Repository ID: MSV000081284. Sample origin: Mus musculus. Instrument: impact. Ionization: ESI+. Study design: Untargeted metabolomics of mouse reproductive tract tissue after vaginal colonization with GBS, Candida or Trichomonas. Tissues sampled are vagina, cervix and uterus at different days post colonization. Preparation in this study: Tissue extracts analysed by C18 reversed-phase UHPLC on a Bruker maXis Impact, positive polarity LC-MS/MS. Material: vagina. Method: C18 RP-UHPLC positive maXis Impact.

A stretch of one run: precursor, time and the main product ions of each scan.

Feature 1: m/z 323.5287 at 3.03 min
# mz;I(rel)
84.0794;8
99.0429;9
101.0253;6
102.0903;5
123.1173;28
143.0965;10
145.0500;81
146.0533;5
162.0737;6
202.1074;100
203.1091;11
228.1229;8

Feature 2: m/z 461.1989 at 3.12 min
# mz;I(rel)
459.1318;2
459.1836;18
461.1997;100

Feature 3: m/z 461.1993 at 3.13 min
# mz;I(rel)
86.0998;3
459.1825;51
461.1997;100

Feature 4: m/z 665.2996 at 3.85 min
# mz;I(rel)
86.0970;3
129.1082;2
159.0933;2
311.0792;3
333.0594;3
355.0444;29
356.0471;5
367.0401;2
385.0461;4
392.2369;2
434.7712;2
622.0372;2
645.1215;2
663.2795;28
665.2985;100

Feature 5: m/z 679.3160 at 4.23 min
# mz;I(rel)
110.0711;6
120.0732;4
129.1031;4
201.1213;4
679.3165;100

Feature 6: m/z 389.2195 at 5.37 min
# mz;I(rel)
370.8746;4
389.2194;100

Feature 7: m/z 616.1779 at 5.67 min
# mz;I(rel)
498.1496;1
543.1514;1
555.1677;2
556.1748;1
557.1646;28
558.1677;11
559.1697;2
614.1827;6
616.1783;100

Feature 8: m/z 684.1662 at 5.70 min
# mz;I(rel)
119.0838;3
437.1941;27
438.1997;9
498.1433;5
500.1624;4
519.1400;4
521.1437;48
522.1467;13
523.1501;4
539.1517;7
540.1500;4
551.1843;3
579.1451;9
580.1486;5
592.1737;3
593.1498;4
594.1707;56
595.1246;3
595.1740;21
596.1719;5
612.1830;18
613.1857;5
616.1830;6
627.1659;3
638.1566;7
654.1783;12
655.1721;3
656.1709;100
657.0729;3
657.1738;46
658.1845;11

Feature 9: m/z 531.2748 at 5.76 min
# mz;I(rel)
91.0540;2
111.0436;2
118.0864;3
119.0852;100
120.0887;11
133.0641;14
135.0794;7
263.1273;10
264.1281;2

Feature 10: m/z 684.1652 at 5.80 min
# mz;I(rel)
437.1891;7
498.1500;6
499.1513;5
519.1389;5
521.1396;54
522.1484;19
523.1327;6
539.1478;8
540.1608;4
552.1578;4
565.1225;4
579.1490;13
592.1739;6
594.1719;61
595.1709;23
596.1621;4
612.1842;13
613.1816;7
616.1746;4
638.1569;4
639.1625;4
654.1761;6
656.1716;100
657.1753;43
658.1718;7

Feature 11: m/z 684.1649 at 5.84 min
# mz;I(rel)
498.1510;7
499.1469;6
519.1478;5
521.1426;50
522.1429;22
539.1561;17
540.1581;5
579.1403;7
592.1886;7
594.1695;48
595.1680;17
596.1716;5
612.1769;13
613.1904;6
638.1561;7
656.1702;100
657.1732;31
658.1738;6
680.4650;5
681.4620;7

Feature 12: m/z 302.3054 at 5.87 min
# mz;I(rel)
88.0770;9
102.0888;6
106.0854;11
248.9387;6
284.2961;17
302.3081;100

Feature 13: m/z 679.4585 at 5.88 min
# mz;I(rel)
521.1456;7
594.1721;7
616.1774;11
617.1813;9
656.1689;10
679.4639;100

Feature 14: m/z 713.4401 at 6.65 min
# mz;I(rel)
184.0728;11
574.2971;5
713.4472;100

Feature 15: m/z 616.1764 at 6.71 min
# mz;I(rel)
540.0009;4
555.1589;4
556.1857;4
557.1604;25
558.1692;8
614.1796;5
614.3325;6
616.1764;100

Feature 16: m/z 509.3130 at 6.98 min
# mz;I(rel)
339.2879;7
463.2618;5
507.3052;17
509.3124;100

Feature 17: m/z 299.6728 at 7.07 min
# mz;I(rel)
86.0949;7
104.1072;56
112.9905;14
118.9211;5
124.9979;8
131.0014;25
136.9321;13
139.0312;9
148.0355;8
149.0116;17
154.9417;16
162.9435;6
167.0220;5
167.0451;8
172.9509;18
180.9565;9
184.0724;100
185.0825;5
190.9608;23
198.9659;16
210.9658;17
216.9793;24
228.9767;20
241.0040;5
246.9884;10
254.9947;7
258.0396;5
296.0600;5

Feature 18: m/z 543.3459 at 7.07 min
# mz;I(rel)
86.0970;6
104.1068;39
146.9812;16
184.0734;3
341.3060;22
342.3076;3
487.2798;100
488.2838;15
506.3621;6
513.8044;3
543.3441;5

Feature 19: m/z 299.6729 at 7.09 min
# mz;I(rel)
86.0975;23
95.0873;12
104.1080;50
112.9900;13
124.9998;16
131.0031;29
136.9306;9
139.0312;14
149.0102;21
154.9412;39
172.9494;12
180.9567;12
184.0729;100
190.9611;19
198.9680;21
216.9762;21
228.9757;15

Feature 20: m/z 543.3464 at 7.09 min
# mz;I(rel)
86.0960;3
104.1065;35
146.9806;13
184.0729;3
341.3057;20
342.3089;3
487.1963;2
487.2802;100
488.2820;18
506.3553;3

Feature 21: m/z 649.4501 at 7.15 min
# mz;I(rel)
184.0732;18
649.4491;100

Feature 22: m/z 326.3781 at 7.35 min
# mz;I(rel)
186.2210;22
326.3788;100

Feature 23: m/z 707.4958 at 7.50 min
# mz;I(rel)
184.0730;62
185.0770;5
340.2941;3
707.4931;100

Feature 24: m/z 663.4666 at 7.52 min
# mz;I(rel)
184.0732;5
663.4672;100

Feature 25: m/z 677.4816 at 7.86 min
# mz;I(rel)
149.0242;2
184.0723;40
185.0746;3
677.4836;100

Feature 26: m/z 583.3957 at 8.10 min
# mz;I(rel)
580.8575;3
583.3920;100

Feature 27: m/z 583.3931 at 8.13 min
# mz;I(rel)
519.2680;7
583.3937;100

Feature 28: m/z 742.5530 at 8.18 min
# mz;I(rel)
86.0970;2
125.0003;2
164.0069;4
184.0729;100
185.0748;5
599.5095;5
600.5026;2
601.5206;22
602.5258;11
603.5321;7
605.5478;3
703.4722;5

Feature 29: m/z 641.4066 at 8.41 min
# mz;I(rel)
283.2590;1
638.3910;2
639.3932;17
641.4088;100

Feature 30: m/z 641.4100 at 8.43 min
# mz;I(rel)
283.2636;2
556.3645;2
638.3732;1
639.3925;22
641.4099;100

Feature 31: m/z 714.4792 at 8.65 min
# mz;I(rel)
95.0849;3
184.0732;100
185.0772;4
239.2392;2
263.2443;2
280.1946;3
306.2787;4
575.4276;3
575.5061;49
576.5041;13
577.5126;7
655.4600;4
714.4889;20

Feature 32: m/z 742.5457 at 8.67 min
# mz;I(rel)
146.9814;3
164.0060;3
184.0728;100
185.0766;4
599.5024;3
600.5032;2
601.5200;30
602.5240;15
603.5322;7
604.5337;2
681.4805;4
682.4965;2
703.4691;5
740.5477;3

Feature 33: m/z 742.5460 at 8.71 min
# mz;I(rel)
146.9799;3
164.0070;3
184.0731;100
185.0781;5
263.2404;2
599.5042;3
601.5211;27
602.5197;10
603.5327;8
681.4850;4
703.4702;5
740.5576;3

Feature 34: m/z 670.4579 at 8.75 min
# mz;I(rel)
184.0766;2
226.9516;3
283.2603;2
667.4300;2
670.4562;100

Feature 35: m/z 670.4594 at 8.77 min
# mz;I(rel)
184.0731;3
311.2647;3
311.2970;4
389.2554;3
667.4173;2
670.4566;100

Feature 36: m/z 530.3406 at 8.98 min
# mz;I(rel)
329.2409;4
527.3910;100
528.3251;9
528.3964;62
530.3403;64

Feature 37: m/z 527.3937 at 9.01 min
# mz;I(rel)
184.8902;5
252.8810;5
525.3642;3
527.3932;100

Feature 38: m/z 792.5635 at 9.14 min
# mz;I(rel)
86.0985;3
95.0844;2
146.9813;13
184.0728;100
185.0762;9
267.2618;2
605.5505;14
606.5541;8
611.4643;3
651.5352;30
652.5388;16
653.5405;3
655.5632;2
697.4785;2
731.4969;5
732.5038;3
733.5150;7
734.5168;4
735.4558;2
756.5491;3
789.6196;3
790.5751;5

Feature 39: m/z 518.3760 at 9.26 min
# mz;I(rel)
249.0639;7
305.1305;23
306.1333;7
361.1931;100
362.1947;23
363.1974;3
364.2069;2
417.2021;3
417.2549;52
418.2605;16
419.2706;2
451.3850;2
473.3179;28
474.3272;9

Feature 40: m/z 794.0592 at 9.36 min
# mz;I(rel)
86.0953;3
109.1015;3
145.0993;2
146.9820;27
164.0080;2
184.0730;100
185.0755;9
186.0761;4
265.2531;3
341.3094;3
599.4969;4
605.5531;14
606.5555;7
613.5200;4
621.4889;4
627.5302;3
649.5126;3
651.5348;28
652.5370;10
653.5436;6
655.5698;5
723.4838;4
723.5401;5
731.4926;4
732.5006;3
733.5125;9
734.5220;4
735.4637;2
735.5244;2
737.5142;6
745.4810;3
756.5500;6
757.5449;3
782.5687;8
790.5687;3
791.5599;4
